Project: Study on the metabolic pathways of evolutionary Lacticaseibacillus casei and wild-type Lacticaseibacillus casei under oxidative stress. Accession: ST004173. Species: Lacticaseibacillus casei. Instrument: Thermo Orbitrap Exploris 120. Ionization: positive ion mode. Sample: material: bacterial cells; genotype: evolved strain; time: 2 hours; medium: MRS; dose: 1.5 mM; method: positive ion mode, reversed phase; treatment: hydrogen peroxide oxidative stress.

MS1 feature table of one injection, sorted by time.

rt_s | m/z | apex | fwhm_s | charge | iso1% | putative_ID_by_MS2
230 | 613.3776 | 1.6e7 | 3 | 2 | 65 |
230 | 472.2871 | 2.1e7 | 2 | 2 | 38 |
230 | 480.8011 | 1.9e7 | 2 | 2 | 32 |
230 | 531.3223 | 1.7e7 | 4 | 2 | 56 |
230 | 489.3144 | 1.6e7 | 2 | 2 | 58 |
230 | 522.8117 | 1.5e7 | 2 | 2 | 46 |
231 | 721.4218 | 1.1e8 | 3 | 2 | 75 |
231 | 738.4484 | 7.6e7 | 3 | 2 | 74 |
231 | 729.9351 | 5.9e7 | 3 | 2 | 73 |
231 | 618.3640 | 4.7e7 | 3 | 2 | 61 |
231 | 481.2835 | 2.8e7 | 3 | 3 | 81 |
231 | 626.8774 | 2.1e7 | 3 | 2 | 61 |
231 | 635.3906 | 2.1e7 | 3 | 2 | 68 |
231 | 743.4351 | 8.0e7 | 3 | 2 | 73 |
231 | 640.3772 | 5.1e7 | 2 | 2 | 60 |
231 | 751.9482 | 4.1e7 | 3 | 2 | 77 |
231 | 245.1284 | 1.3e8 | 2 | 1 | 15 |
231 | 495.9590 | 3.7e7 | 3 | 3 | 75 |
231 | 648.8906 | 2.2e7 | 3 | 2 | 64 |
231 | 760.4615 | 6.2e7 | 3 | 2 | 76 |
231 | 657.4039 | 2.5e7 | 3 | 2 | 67 |
231 | 501.6345 | 1.6e7 | 3 | 3 | 65 |
232 | 782.4745 | 5.3e7 | 3 | 2 | 70 |
232 | 765.4480 | 4.9e7 | 3 | 2 | 81 |
232 | 662.3904 | 4.3e7 | 3 | 2 | 69 |
232 | 773.9611 | 2.9e7 | 3 | 2 | 85 |
232 | 679.4169 | 2.7e7 | 3 | 2 | 60 |
232 | 670.9038 | 2.1e7 | 3 | 2 | 62 |
232 | 562.8211 | 8.3e7 | 3 | 2 | 67 |
232 | 510.6344 | 4.3e7 | 3 | 3 | 69 |
232 | 516.3108 | 2.4e7 | 2 | 3 | 54 |
232 | 684.4034 | 4.2e7 | 3 | 2 | 61 |
232 | 525.3095 | 4.0e7 | 3 | 3 | 81 |
232 | 787.4613 | 3.4e7 | 3 | 2 | 75 |
232 | 692.9167 | 2.0e7 | 3 | 2 | 72 |
232 | 795.9742 | 2.0e7 | 3 | 2 | 97 |
232 | 701.9318 | 1.8e7 | 3 | 2 | 44 |
232 | 530.9853 | 1.6e7 | 3 | 1 | 16 |
232 | 804.4877 | 3.9e7 | 3 | 2 | 83 |
232 | 809.4743 | 1.9e7 | 3 | 2 | 88 |
233 | 539.9852 | 3.7e7 | 3 | 3 | 82 |
233 | 706.4165 | 3.1e7 | 3 | 2 | 73 |
233 | 826.5008 | 3.0e7 | 3 | 2 | 87 |
233 | 701.4302 | 2.8e7 | 3 | 1 | 28 |
233 | 557.0118 | 1.9e7 | 3 | 3 | 59 |
233 | 714.9300 | 1.8e7 | 3 | 2 | 71 |
233 | 545.6608 | 1.5e7 | 2 | 3 | 88 |
233 | 723.4433 | 3.0e7 | 3 | 2 | 63 |
233 | 554.6606 | 2.8e7 | 3 | 3 | 89 |
233 | 848.5139 | 2.1e7 | 3 | 2 | 74 |
234 | 745.4567 | 2.5e7 | 3 | 2 | 73 |
234 | 728.4299 | 2.2e7 | 3 | 2 | 74 |
234 | 569.3352 | 1.9e7 | 3 | 3 | 97 |
234 | 750.4429 | 1.7e7 | 3 | 2 | 67 |
234 | 767.4693 | 2.2e7 | 3 | 2 | 70 |
234 | 445.2446 | 2.1e7 | 3 | 2 | 57 |
234 | 584.0114 | 1.5e7 | 3 | 3 | 82 |
235 | 789.4826 | 1.6e7 | 3 | 2 | 82 |
236 | 100.0757 | 1.6e7 | 23 | - | - |
240 | 100.0757 | 1.5e7 | 4 | - | - |
246 | 111.0202 | 1.8e7 | 14 | - | - |
250 | 255.0650 | 9.0e7 | 2 | 1 | 16 |
250 | 100.0757 | 1.5e7 | 13 | - | - |
256 | 111.0202 | 2.7e7 | 9 | - | - |
257 | 111.0202 | 3.0e7 | 2 | 1 | 1 |
258 | 246.2426 | 2.0e7 | 2 | 1 | 15 | C14H32NO2+
258 | 100.0757 | 1.5e7 | 6 | - | - |
260 | 111.0202 | 3.2e7 | 3 | - | - |
262 | 111.0202 | 3.4e7 | 2 | - | - |
264 | 111.0202 | 3.7e7 | 2 | 1 | 1 |
267 | 271.0599 | 4.0e7 | 2 | 1 | 16 |
268 | 111.0202 | 4.2e7 | 4 | - | - |
272 | 111.0202 | 4.9e7 | 4 | 1 | 1 |
272 | 112.0179 | 1.9e7 | 8 | - | - |
278 | 111.0201 | 6.1e7 | 5 | - | - |
278 | 274.2737 | 2.3e8 | 2 | 1 | 17 |
279 | 318.3001 | 4.1e7 | 2 | 1 | 18 |
279 | 334.2949 | 3.9e7 | 2 | 1 | 20 | C18H40NO4+
279 | 230.2476 | 2.0e7 | 2 | 1 | 15 |
280 | 290.2687 | 1.1e8 | 2 | 1 | 17 | C16H36NO3+
281 | 111.0201 | 6.7e7 | 6 | 1 | 1 |
281 | 112.0178 | 2.7e7 | 11 | - | - |
285 | 288.2893 | 7.4e8 | 2 | 1 | 18 |
285 | 244.2633 | 8.6e7 | 2 | 1 | 15 | C15H34NO+
285 | 111.0201 | 7.1e7 | 3 | - | - |
285 | 112.0178 | 2.7e7 | 2 | - | - |
287 | 288.2893 | 7.7e8 | 2 | 1 | 19 | C17H38NO2+
287 | 111.0201 | 7.6e7 | 5 | - | - |
289 | 244.2633 | 7.3e7 | 2 | 1 | 16 |
290 | 90.5069 | 1.5e7 | 4 | - | - |
292 | 90.5069 | 1.5e7 | 2 | - | - |
294 | 90.5069 | 1.5e7 | 2 | - | - |
295 | 90.5069 | 1.6e7 | 1 | - | - |
297 | 302.3053 | 3.6e7 | 2 | 1 | 20 | C18H40NO2+
298 | 90.5069 | 1.5e7 | 2 | - | - |
301 | 90.5069 | 1.5e7 | 1 | - | - |
302 | 111.0202 | 7.6e7 | 11 | - | - |
302 | 90.5069 | 1.6e7 | 1 | - | - |
303 | 112.0179 | 3.1e7 | 14 | - | - |
303 | 316.3208 | 3.5e8 | 2 | 1 | 21 | C19H42NO2+
303 | 90.5069 | 1.6e7 | 5 | - | - |
304 | 272.2946 | 3.3e7 | 2 | 1 | 17 | C17H38NO+
304 | 112.0178 | 3.2e7 | 3 | - | - |
307 | 111.0202 | 8.2e7 | 16 | - | - |
309 | 90.5069 | 1.5e7 | 2 | - | - |
310 | 90.5069 | 1.6e7 | 1 | - | - |
311 | 393.2859 | 1.8e7 | 2 | 1 | 21 |
313 | 90.5069 | 1.5e7 | 2 | - | - |
314 | 415.2114 | 4.9e7 | 2 | 1 | 26 |
314 | 432.2378 | 3.7e7 | 3 | 1 | 26 |
318 | 90.5069 | 1.5e7 | 2 | - | - |
320 | 415.2114 | 3.0e7 | 2 | 1 | 25 |
320 | 432.2378 | 2.7e7 | 2 | 1 | 25 |
320 | 460.2692 | 1.5e7 | 3 | 1 | 28 | C26H38NO6+
321 | 90.5069 | 1.5e7 | 3 | - | - |
322 | 90.5069 | 1.5e7 | 5 | - | - |
335 | 540.4258 | 2.2e7 | 2 | 1 | 33 | C31H58NO6+
345 | 100.0757 | 1.7e7 | 86 | - | - |
346 | 111.0202 | 4.7e7 | 2 | - | - |
359 | 111.0202 | 3.5e7 | 10 | - | - |
361 | 279.1590 | 2.0e8 | 2 | 1 | 18 | Dibutyl phthalate, C16H22O4 [M+H]+
361 | 149.0233 | 5.1e7 | 2 | 1 | 9 | C8H5O3+
361 | 205.0859 | 3.6e7 | 2 | 1 | 13 | C12H13O3+
368 | 283.2630 | 5.9e7 | 2 | 1 | 20 | C18H35O2+
371 | 111.0202 | 3.2e7 | 3 | - | - |
380 | 340.2844 | 3.0e7 | 2 | 1 | 24 | C20H38NO3+
384 | 280.2633 | 2.0e7 | 2 | 1 | 17 | C18H34NO+
389 | 112.0178 | 1.7e7 | 38 | - | - |
389 | 111.0201 | 4.5e7 | 26 | - | - |
400 | 111.0201 | 4.5e7 | 4 | - | - |
402 | 111.0201 | 4.4e7 | 3 | - | - |
406 | 256.2633 | 2.6e7 | 3 | 1 | 17 | Palmitamide, C16H33NO [M+H]+
412 | 574.3870 | 1.6e7 | 3 | 2 | 65 |
413 | 552.3740 | 1.6e7 | 3 | 2 | 58 |
414 | 282.2789 | 9.2e7 | 3 | 1 | 19 |
416 | 954.6357 | 2.1e7 | 3 | 1 | 54 |
416 | 959.5914 | 1.5e7 | 3 | 1 | 51 |
417 | 708.5114 | 5.2e7 | 48 | 1 | 45 |
417 | 681.4835 | 2.3e7 | 55 | - | - |
417 | 910.6093 | 2.6e7 | 3 | 1 | 48 |
417 | 915.5650 | 1.9e7 | 3 | 1 | 50 |
418 | 866.5831 | 2.6e7 | 3 | 1 | 51 |
419 | 871.5386 | 2.3e7 | 3 | 1 | 47 |
419 | 822.5570 | 2.1e7 | 3 | 1 | 45 |
419 | 100.0756 | 2.4e7 | 91 | - | - |
419 | 827.5126 | 2.4e7 | 3 | 1 | 49 |
420 | 663.4536 | 6.5e7 | 60 | 1 | 48 | Tris(2,4-di-tert-butylphenyl)phosphate, C42H63O4P [M+H]+
420 | 317.2325 | 1.3e8 | 3 | 1 | 20 |
420 | 358.2590 | 9.7e7 | 3 | 1 | 25 |
420 | 335.2430 | 7.0e7 | 3 | 1 | 22 |
420 | 783.4864 | 2.1e7 | 3 | 1 | 44 |
420 | 345.2273 | 2.1e7 | 3 | 1 | 25 |
421 | 958.6671 | 1.7e7 | 3 | 1 | 56 |
421 | 739.4603 | 1.5e7 | 3 | 1 | 44 |
421 | 112.0178 | 1.8e7 | 5 | - | - |
422 | 914.6405 | 3.0e7 | 3 | 1 | 53 |
422 | 919.5960 | 1.7e7 | 3 | 1 | 50 |
424 | 870.6143 | 4.1e7 | 3 | 1 | 50 |
424 | 875.5696 | 2.5e7 | 3 | 1 | 48 |
425 | 826.5882 | 4.9e7 | 3 | 1 | 47 |
425 | 831.5437 | 3.2e7 | 3 | 1 | 46 |
426 | 782.5622 | 5.2e7 | 3 | 1 | 45 |
426 | 787.5174 | 3.4e7 | 3 | 1 | 46 |
428 | 738.5362 | 4.8e7 | 3 | 1 | 42 |
428 | 743.4916 | 3.3e7 | 3 | 1 | 42 |
429 | 545.3447 | 1.6e7 | 4 | 1 | 32 |
429 | 501.3185 | 1.5e7 | 4 | 1 | 29 |
429 | 694.5099 | 3.4e7 | 3 | 1 | 41 | C36H72NO11+
429 | 699.4652 | 2.5e7 | 3 | 1 | 38 |
431 | 650.4836 | 2.0e7 | 3 | 1 | 38 | C34H68NO10+
431 | 655.4391 | 1.6e7 | 3 | 1 | 40 |
433 | 680.4801 | 4.9e7 | 55 | - | - |
433 | 685.4353 | 3.1e7 | 24 | 1 | 46 |
437 | 90.5069 | 3.4e7 | 3 | - | - |
438 | 90.5069 | 7.0e7 | 1 | - | - |
438 | 91.5046 | 3.1e7 | 2 | - | - |
439 | 111.0201 | 4.8e8 | 2 | - | - |
439 | 112.0178 | 1.8e8 | 2 | - | - |
439 | 111.5212 | 5.1e7 | 2 | - | - |
440 | 90.5069 | 2.2e8 | 1 | - | - |
440 | 284.9107 | 2.0e7 | 6 | - | - |
440 | 209.0128 | 1.7e7 | 4 | 1 | 7 |
441 | 111.0202 | 9.8e8 | 4 | 1 | 1 |
441 | 184.9854 | 1.4e8 | 3 | 1 | 6 |
441 | 91.5046 | 9.3e7 | 3 | - | - |
441 | 131.5334 | 9.2e7 | 4 | 1 | 1 |
441 | 111.5217 | 8.3e7 | 3 | - | - |
441 | 99.5122 | 7.1e7 | 2 | 1 | 1 |
441 | 132.5311 | 3.9e7 | 4 | - | - |
441 | 91.0058 | 2.5e7 | 3 | - | - |
441 | 94.0450 | 1.6e7 | 3 | - | - |
441 | 112.0178 | 3.9e8 | 4 | - | - |
441 | 90.5069 | 2.4e8 | 2 | 1 | 1 |
441 | 111.5190 | 6.0e7 | 3 | - | - |
441 | 207.0174 | 4.3e7 | 4 | - | - |
441 | 139.9878 | 3.5e7 | 4 | 1 | 5 |
441 | 112.5198 | 2.7e7 | 3 | - | - |
441 | 100.5099 | 2.4e7 | 3 | - | - |
441 | 165.9909 | 1.9e7 | 4 | 1 | 6 |
441 | 91.0082 | 2.3e7 | 3 | - | - |
442 | 109.5216 | 2.1e7 | 4 | - | - |
442 | 89.0083 | 2.1e7 | 3 | - | - |
442 | 81.5206 | 2.1e8 | 2 | - | - |
442 | 102.0338 | 1.9e8 | 3 | 1 | 0 |
442 | 167.0127 | 2.3e7 | 3 | 1 | 6 |
442 | 122.5471 | 1.9e7 | 1 | - | - |
442 | 100.5101 | 1.8e7 | 1 | - | - |
442 | 125.9862 | 1.8e7 | 2 | 1 | 5 |
442 | 102.5355 | 1.7e7 | 3 | - | - |
442 | 90.5258 | 3.5e7 | 3 | - | - |
444 | 113.0167 | 1.6e7 | 3 | - | - |
467 | 111.0202 | 1.5e7 | 12 | - | - |
474 | 89.5067 | 1.7e7 | 2 | - | - |
